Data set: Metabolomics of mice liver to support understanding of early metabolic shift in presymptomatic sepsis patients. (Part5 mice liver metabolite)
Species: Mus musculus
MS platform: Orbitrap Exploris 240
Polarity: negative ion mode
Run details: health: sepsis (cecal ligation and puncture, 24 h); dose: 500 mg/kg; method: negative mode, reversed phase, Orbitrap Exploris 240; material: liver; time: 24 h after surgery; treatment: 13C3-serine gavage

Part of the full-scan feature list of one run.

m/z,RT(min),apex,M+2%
231.871,0.92,8.6e4,-
183.848,0.92,7.4e4,-
197.890,0.92,6.2e4,-
153.900,0.92,5.7e4,-
275.880,0.92,5.1e4,-
193.877,0.92,4.5e4,-
185.845,0.92,4.4e4,-
248.887,0.92,4.2e4,-
297.827,0.92,4.0e4,-
238.858,0.92,3.9e4,-
163.929,0.92,3.7e4,-
92.920,0.92,3.5e4,-
219.845,0.93,1.8e5,-
164.836,0.93,7.7e4,-
229.874,0.96,2.3e5,-
221.842,0.96,1.2e5,-
189.858,0.96,5.5e4,-
306.869,1.01,2.3e5,-
312.903,1.01,2.2e5,-
179.936,1.01,2.2e5,-
402.917,1.01,2.2e5,-
101.941,1.01,1.9e5,-
314.900,1.01,1.7e5,-
418.893,1.01,1.3e5,-
294.880,1.01,1.2e5,32
320.886,1.01,1.2e5,-
275.906,1.01,1.2e5,-
386.939,1.01,1.1e5,-
316.898,1.01,1.0e5,-
110.943,1.01,9.9e4,-
146.901,1.01,9.9e4,-
434.867,1.01,9.6e4,-
276.876,1.01,8.7e4,77
188.894,1.01,8.0e4,-
327.877,1.01,8.0e4,-
178.949,1.01,7.5e4,-
289.949,1.01,7.5e4,-
117.936,1.01,7.0e4,-
205.936,1.01,6.8e4,-
112.940,1.01,6.1e4,-
102.911,1.01,6.1e4,-
156.930,1.01,6.1e4,-
340.946,1.01,5.3e4,-
260.919,1.01,5.1e4,-
116.986,1.01,4.7e4,-
149.937,1.01,4.6e4,-
161.926,1.01,4.6e4,-
198.923,1.01,4.5e4,-
312.917,1.01,4.5e4,-
148.900,1.01,4.3e4,-
102.989,1.01,4.2e4,-
388.937,1.01,4.2e4,-
147.921,1.01,4.0e4,-
334.824,1.01,3.8e4,-
270.910,1.01,3.8e4,-
297.878,1.01,3.7e4,-
308.906,1.01,3.5e4,-
129.936,1.03,2.4e5,-
134.875,1.03,2.4e5,-
233.931,1.03,1.8e5,-
180.862,1.03,1.5e5,-
178.865,1.03,1.3e5,-
173.926,1.03,1.1e5,-
100.934,1.03,1.1e5,-
144.904,1.03,1.0e5,-
154.933,1.03,9.4e4,-
85.947,1.03,7.4e4,-
220.909,1.03,7.3e4,-
182.860,1.03,7.1e4,-
100.914,1.03,7.0e4,-
190.891,1.03,6.5e4,-
140.868,1.03,6.0e4,-
305.822,1.03,4.8e4,-
192.889,1.03,4.3e4,-
114.939,1.03,4.1e4,-
157.881,1.03,4.1e4,-
336.822,1.03,3.6e4,-
203.868,1.03,3.6e4,-
102.934,1.04,8.2e4,-
303.913,1.04,8.2e4,-
343.994,1.05,5.1e4,-
226.966,1.06,6.0e4,-
131.083,1.08,8.1e4,-
130.958,1.09,1.6e5,-
258.916,1.09,1.5e5,-
196.895,1.09,1.0e5,-
344.854,1.09,6.6e4,-
384.851,1.09,4.8e4,-
98.974,1.10,6.4e4,-
258.039,1.11,7.1e4,-
171.006,1.12,1.4e5,-
179.842,1.12,7.8e4,-
129.867,1.12,5.9e4,-
125.007,1.13,1.6e5,-
177.845,1.13,1.5e5,-
201.071,1.13,1.4e5,-
225.061,1.13,1.2e5,-
221.984,1.13,1.2e5,-
203.087,1.13,9.5e4,-
216.135,1.13,7.9e4,-
88.040,1.13,7.7e4,-
131.046,1.13,7.3e4,-
99.009,1.13,5.0e4,-
215.869,1.14,2.3e5,-
219.845,1.14,1.9e5,-
259.816,1.14,1.6e5,-
432.088,1.14,1.5e5,-
217.866,1.14,1.5e5,-
138.860,1.14,1.3e5,-
223.932,1.14,1.2e5,-
203.074,1.14,5.5e4,-
96.960,1.15,2.3e5,-
102.949,1.15,2.3e5,-
214.049,1.15,1.3e5,-
209.030,1.15,1.1e5,-
203.937,1.15,6.7e4,-
129.936,1.16,1.9e5,-
142.944,1.16,1.8e5,-
108.012,1.16,1.7e5,-
177.913,1.16,1.6e5,-
221.903,1.16,1.4e5,-
183.848,1.16,1.3e5,-
310.941,1.16,1.3e5,-
87.009,1.16,8.7e4,-
205.035,1.16,8.6e4,-
85.947,1.16,6.6e4,-
211.001,1.16,5.6e4,-
161.057,1.16,5.2e4,-
223.900,1.16,5.2e4,-
179.910,1.16,4.9e4,-
172.830,1.18,2.0e5,-
168.836,1.18,1.7e5,-
449.109,1.18,1.4e5,-
558.065,1.18,1.3e5,-
299.919,1.18,1.1e5,-
214.902,1.18,8.8e4,-
174.829,1.18,8.1e4,-
274.974,1.18,7.6e4,-
391.901,1.18,5.0e4,-
127.051,1.19,1.5e5,-
141.868,1.19,9.7e4,-
283.939,1.19,9.2e4,-
248.922,1.19,5.6e4,-
159.030,1.19,4.2e4,-
175.072,1.20,1.7e5,-
339.838,1.20,1.5e5,-
74.025,1.20,1.5e5,-
185.845,1.20,1.0e5,-
258.979,1.20,7.8e4,-
173.104,1.21,1.4e5,-
103.004,1.21,8.7e4,-
131.083,1.21,5.5e4,-
202.084,1.21,3.9e4,-
235.942,1.22,2.1e5,-
319.984,1.22,1.6e5,-
302.101,1.22,1.5e5,-
75.009,1.22,1.4e5,-
219.062,1.22,1.3e5,-
264.041,1.22,1.3e5,-
286.974,1.22,1.3e5,-
191.037,1.22,1.1e5,-
163.025,1.22,9.8e4,-
237.939,1.22,7.2e4,-
242.080,1.22,5.5e4,-
176.942,1.22,5.4e4,-
221.048,1.22,4.9e4,-
102.056,1.23,2.4e5,-
119.035,1.23,2.2e5,-
101.024,1.23,2.1e5,-
71.014,1.23,2.0e5,-
300.040,1.23,1.8e5,-
245.971,1.23,1.8e5,-
113.024,1.23,1.8e5,-
347.018,1.23,1.5e5,-
161.046,1.23,1.4e5,-
143.035,1.23,9.9e4,-
346.011,1.23,9.5e4,-
205.053,1.23,9.2e4,-
113.989,1.23,6.2e4,-
275.125,1.23,5.6e4,-
131.035,1.23,5.4e4,-
85.030,1.23,4.6e4,-
370.026,1.23,4.0e4,-
228.799,1.24,9.8e4,-
205.083,1.24,7.0e4,-
135.030,1.24,6.8e4,-
242.052,1.24,6.5e4,-
316.739,1.24,6.2e4,-
316.017,1.24,5.7e4,-
270.911,1.24,4.9e4,-
379.021,1.24,4.6e4,-
217.048,1.24,4.5e4,-
272.908,1.24,3.5e4,-
343.891,1.25,1.6e5,-
232.094,1.25,1.2e5,-
253.929,1.25,8.2e4,-
341.835,1.25,5.0e4,-
387.117,1.25,5.0e4,-
151.061,1.26,2.0e5,-
139.985,1.26,1.7e5,-
